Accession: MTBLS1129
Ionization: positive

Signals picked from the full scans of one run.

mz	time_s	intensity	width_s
525.657	245	6.0e4	1
774.700	245	5.7e4	2
294.514	245	5.7e4	4
619.954	245	5.5e4	1
513.482	245	5.4e4	2
331.199	245	5.0e4	4
512.472	245	4.9e4	1
529.324	245	4.5e4	1
755.438	245	4.1e4	4
777.981	245	1.1e5	2
623.777	245	1.1e5	1
632.581	245	1.0e5	2
784.960	245	1.0e5	2
632.363	245	9.8e4	2
526.326	245	8.9e4	4
615.977	245	8.5e4	2
778.951	245	8.5e4	2
634.599	245	7.4e4	1
529.158	245	6.4e4	2
530.154	245	6.1e4	1
522.648	245	5.8e4	2
526.986	245	5.4e4	1
777.728	245	5.1e4	2
628.760	245	5.1e4	1
794.988	245	1.1e5	1
636.366	245	1.1e5	3
789.240	245	7.4e4	1
520.821	245	7.1e4	2
639.768	245	6.9e4	1
243.653	245	6.2e4	4
300.191	245	6.2e4	12
525.154	245	6.2e4	2
824.997	245	5.7e4	1
523.656	245	5.7e4	1
785.705	245	5.7e4	2
741.115	245	5.4e4	4
616.177	245	4.9e4	1
717.104	245	3.9e4	3
624.584	246	1.2e5	2
795.729	246	1.2e5	2
640.969	246	1.1e5	2
645.369	246	1.1e5	3
780.469	246	1.1e5	9
643.806	246	1.0e5	1
636.587	246	1.0e5	1
790.477	246	1.0e5	3
532.657	246	9.7e4	2
805.989	246	9.1e4	1
629.989	246	8.8e4	2
815.003	246	8.5e4	2
528.160	246	8.4e4	2
791.462	246	8.3e4	2
641.368	246	7.9e4	2
640.767	246	7.6e4	1
648.571	246	7.3e4	1
532.827	246	6.6e4	2
637.767	246	6.4e4	2
546.840	246	6.2e4	11
533.829	246	6.0e4	1
796.714	246	5.8e4	2
641.570	246	5.7e4	1
645.172	246	5.6e4	1
746.788	246	5.0e4	5
682.080	246	3.9e4	5
806.465	246	1.2e5	2
649.989	246	1.2e5	2
653.599	246	1.2e5	2
652.612	246	1.1e5	1
544.662	246	1.1e5	2
645.796	246	1.1e5	2
801.228	246	1.1e5	1
540.163	246	1.0e5	2
633.587	246	1.0e5	2
535.495	246	1.0e5	2
527.990	246	8.5e4	1
811.255	246	8.2e4	1
800.967	246	7.9e4	2
647.592	246	7.4e4	2
800.246	246	6.8e4	2
568.855	246	6.1e4	9
649.572	246	6.0e4	1
646.571	246	5.4e4	2
732.111	246	5.3e4	9
665.810	246	1.2e5	2
542.667	246	1.1e5	3
541.000	246	1.1e5	4
658.797	246	1.0e5	1
664.624	246	9.9e4	1
662.001	246	9.9e4	2
823.236	246	8.6e4	2
813.473	246	7.6e4	3
638.790	246	7.0e4	2
822.259	246	6.3e4	1
659.376	246	6.2e4	1
548.668	246	6.1e4	1
818.726	246	5.4e4	1
285.515	246	5.0e4	11
270.841	246	4.4e4	3
513.276	246	3.7e4	4
661.216	247	1.2e5	2
828.485	247	1.2e5	1
802.485	247	1.1e5	5
828.738	247	1.1e5	1
667.384	247	1.1e5	2
654.601	247	1.1e5	2
667.587	247	1.1e5	2
673.418	247	9.5e4	3
666.386	247	9.2e4	2
658.578	247	9.1e4	2
662.403	247	9.0e4	1
554.672	247	8.5e4	2
553.019	247	8.4e4	2
651.197	247	8.3e4	2
822.981	247	8.2e4	2
642.394	247	8.1e4	1
559.168	247	7.8e4	1
828.004	247	7.7e4	2
549.163	247	7.4e4	1
658.379	247	7.3e4	2
549.333	247	7.2e4	4
555.843	247	6.0e4	2
600.037	247	6.0e4	3
666.182	247	5.8e4	1
168.106	247	5.2e4	9
338.543	247	4.6e4	6
102.066	247	4.0e4	8
665.409	247	1.2e5	2
675.615	247	1.2e5	2
824.486	247	1.1e5	3
651.000	247	1.0e5	1
550.171	247	1.0e5	3
674.214	247	9.8e4	2
839.488	247	9.7e4	2
557.511	247	9.1e4	2
987.596	247	9.0e4	10
834.507	247	8.9e4	2
833.990	247	8.8e4	1
552.844	247	8.7e4	1
834.251	247	8.6e4	1
837.019	247	8.0e4	2
833.510	247	6.8e4	7
547.167	247	6.4e4	2
671.389	247	6.2e4	2
835.483	247	6.0e4	2
314.866	247	5.8e4	10
833.264	247	5.8e4	1
579.349	247	5.4e4	2
629.384	247	5.3e4	3
375.230	247	5.2e4	9
323.871	247	4.9e4	5
506.305	247	4.5e4	4
790.817	247	4.4e4	2
358.893	247	4.1e4	7
684.217	247	1.2e5	2
676.392	247	1.1e5	2
672.210	247	1.0e5	2
850.750	247	1.0e5	2
626.882	247	1.0e5	7
663.408	247	9.8e4	1
472.288	247	9.6e4	11
659.801	247	9.5e4	2
845.254	247	9.5e4	2
680.395	247	9.5e4	3
850.498	247	9.3e4	2
758.959	247	9.1e4	8
848.023	247	8.9e4	2
844.993	247	8.6e4	2
850.012	247	8.6e4	1
560.171	247	8.6e4	2
459.280	247	8.5e4	12
736.946	247	8.5e4	9
557.344	247	8.2e4	2
780.973	247	8.0e4	7
676.191	247	7.6e4	2
681.392	247	7.6e4	3
294.518	247	7.5e4	7
450.275	247	7.4e4	12
660.006	247	7.0e4	1
566.846	247	6.9e4	2
674.011	247	6.1e4	1
565.674	247	6.0e4	1
428.263	247	5.7e4	12
265.670	247	5.6e4	3
344.217	247	5.0e4	10
565.178	247	4.8e4	2
755.787	247	3.8e4	4
683.018	248	1.1e5	2
688.617	248	1.1e5	2
692.021	248	1.1e5	2
567.683	248	1.0e5	2
689.397	248	1.0e5	2
564.850	248	9.8e4	2
688.417	248	9.0e4	3
681.018	248	9.0e4	2
859.029	248	8.8e4	2
684.421	248	8.5e4	2
684.993	248	8.2e4	2
692.224	248	8.2e4	2
567.515	248	7.6e4	2
569.516	248	7.2e4	2
